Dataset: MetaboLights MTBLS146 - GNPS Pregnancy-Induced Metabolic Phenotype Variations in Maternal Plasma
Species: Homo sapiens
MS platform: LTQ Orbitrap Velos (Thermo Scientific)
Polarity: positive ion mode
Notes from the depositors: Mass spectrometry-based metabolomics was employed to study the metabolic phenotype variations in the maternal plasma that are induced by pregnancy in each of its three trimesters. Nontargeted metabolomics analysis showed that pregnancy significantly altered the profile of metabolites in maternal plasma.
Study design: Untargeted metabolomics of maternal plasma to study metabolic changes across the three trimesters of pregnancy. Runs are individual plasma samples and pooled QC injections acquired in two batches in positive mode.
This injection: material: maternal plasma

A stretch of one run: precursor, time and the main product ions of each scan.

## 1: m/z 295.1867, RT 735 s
183.088 27
219.065 5
232.958 100
233.971 5
238.236 3
250.853 8
252.179 4
264.283 7
265.115 12
267.210 3
277.328 11

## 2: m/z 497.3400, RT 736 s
478.657 100
479.507 53
480.264 3

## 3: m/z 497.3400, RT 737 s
185.122 4
478.671 100
479.551 58

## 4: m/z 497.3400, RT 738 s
185.067 12
479.336 100
480.005 5

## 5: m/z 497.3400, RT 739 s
184.112 100
185.081 10
479.418 86

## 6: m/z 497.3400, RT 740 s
185.097 3
478.665 100
479.402 35

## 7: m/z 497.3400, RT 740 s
185.120 3
478.667 100

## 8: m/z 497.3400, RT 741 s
185.136 4
478.681 100
479.584 62

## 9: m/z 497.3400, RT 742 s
185.085 7
479.414 100

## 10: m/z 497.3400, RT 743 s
185.090 7
479.485 100

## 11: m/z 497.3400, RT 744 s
184.077 26
478.573 100
479.357 27

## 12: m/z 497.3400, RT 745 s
185.079 7
479.444 100

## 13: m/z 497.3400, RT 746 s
185.109 4
478.690 100
479.437 43

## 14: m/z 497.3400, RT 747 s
185.111 3
478.674 100
479.426 41

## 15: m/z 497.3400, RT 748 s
185.076 9
479.359 100

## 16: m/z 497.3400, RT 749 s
184.120 100
185.102 8
479.417 87
480.140 3

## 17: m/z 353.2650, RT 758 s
160.092 10
189.106 11
252.998 11
264.313 11
279.149 13
280.324 11
281.237 31
292.994 88
294.136 24
297.283 21
307.254 44
308.187 27
309.318 71
310.243 21
311.069 19
320.204 90
321.279 55
323.108 96
324.098 19
325.117 100
334.720 36
345.020 17

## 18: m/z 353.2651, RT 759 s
161.081 12
175.160 15
211.243 10
228.194 20
241.249 13
254.799 14
267.199 13
279.255 10
281.166 11
293.069 62
295.355 16
297.216 24
308.363 38
309.172 34
311.183 14
320.243 45
321.268 36
322.999 96
325.002 55
326.335 15
335.350 100
336.409 67

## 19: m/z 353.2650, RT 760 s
201.148 16
227.206 12
243.252 11
269.328 15
281.260 15
291.107 17
293.012 32
294.225 11
296.223 11
297.345 28
298.209 11
307.203 36
308.340 48
309.339 49
311.251 27
317.292 9
320.345 56
322.340 32
323.143 100
325.099 94
335.388 67
338.333 16

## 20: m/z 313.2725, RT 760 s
95.114 40
97.126 15
103.125 5
109.134 37
117.119 3
123.146 27
125.124 9
137.163 15
139.141 3
151.143 10
165.145 6
187.108 4
201.123 3
239.262 39
257.318 100
263.271 6
269.144 3
281.310 32
285.044 3

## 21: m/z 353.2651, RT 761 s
209.062 10
247.196 10
249.258 10
277.164 10
279.293 22
281.260 26
293.177 69
297.326 26
300.069 12
306.332 16
307.330 17
308.341 55
309.194 58
310.380 28
311.252 32
317.109 18
321.374 57
322.892 86
325.108 100
334.283 10
335.352 89
336.404 21

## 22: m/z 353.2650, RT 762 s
175.203 11
253.206 12
265.270 9
267.248 10
281.247 42
282.746 9
289.255 9
292.960 100
296.291 10
297.319 36
309.334 70
310.289 16
311.272 29
312.259 9
320.387 22
321.289 50
323.021 91
324.999 88
333.215 10
334.370 25
348.787 9
350.178 10

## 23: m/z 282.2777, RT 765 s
95.128 6
114.131 4
125.146 5
128.148 5
135.147 9
137.153 5
139.113 3
142.156 5
149.115 13
151.188 6
156.175 5
163.168 10
165.172 5
167.166 4
177.188 8
181.175 4
184.185 6
191.181 6
212.254 5
226.283 5
240.272 3
247.311 100

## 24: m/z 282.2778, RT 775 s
111.142 45
121.162 27
125.148 38
128.148 39
135.168 77
139.163 27
142.142 31
149.127 100
153.165 33
156.140 28
163.183 70
165.209 34
167.217 25
177.151 57
181.177 27
184.206 42
191.192 39
195.136 20
198.222 47
205.246 9
212.254 42
239.170 12

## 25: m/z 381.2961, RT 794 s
170.934 17
210.036 15
225.184 16
227.288 22
235.133 19
266.948 16
269.087 58
291.169 42
322.227 14
323.350 21
325.267 55
335.279 59
336.338 82
337.309 32
349.316 100
351.159 39
352.271 14
353.265 23
362.356 15
363.439 98
371.854 40
372.697 23

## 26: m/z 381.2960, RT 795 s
189.180 21
251.218 13
265.258 11
269.140 27
291.287 26
293.279 13
305.693 31
310.386 18
319.048 17
320.204 16
321.309 78
322.183 12
323.378 26
325.350 31
335.321 59
336.377 74
349.389 81
353.269 35
361.357 12
363.411 100
367.247 12
372.317 36

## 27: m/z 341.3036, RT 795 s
103.095 3
109.106 27
111.144 16
123.098 21
125.133 4
137.123 13
151.117 6
165.201 5
173.161 3
187.170 4
201.149 4
215.229 5
267.268 22
285.332 100
309.252 5

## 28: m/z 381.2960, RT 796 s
184.054 18
201.153 20
251.134 18
269.116 45
277.238 23
283.281 55
295.320 17
307.346 27
319.003 37
321.327 99
322.275 19
323.160 28
325.168 45
325.838 18
335.292 60
336.348 99
349.332 100
351.348 18
363.417 85
364.335 18
365.910 53
372.416 24

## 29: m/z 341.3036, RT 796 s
103.103 3
111.137 18
117.134 3
123.127 25
125.128 4
137.142 14
151.145 7
165.166 5
173.180 3
179.187 4
187.126 4
193.214 3
201.153 4
215.214 4
249.300 10
267.328 27
285.347 100
309.298 5
323.353 3

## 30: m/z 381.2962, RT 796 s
125.087 14
161.168 22
181.082 17
223.012 22
234.996 20
238.022 14
242.146 15
269.052 37
291.230 60
293.233 31
301.711 16
304.240 14
318.921 26
321.345 100
325.154 25
335.281 66
336.259 60
337.416 37
345.415 17
363.394 77
372.236 43
372.907 72
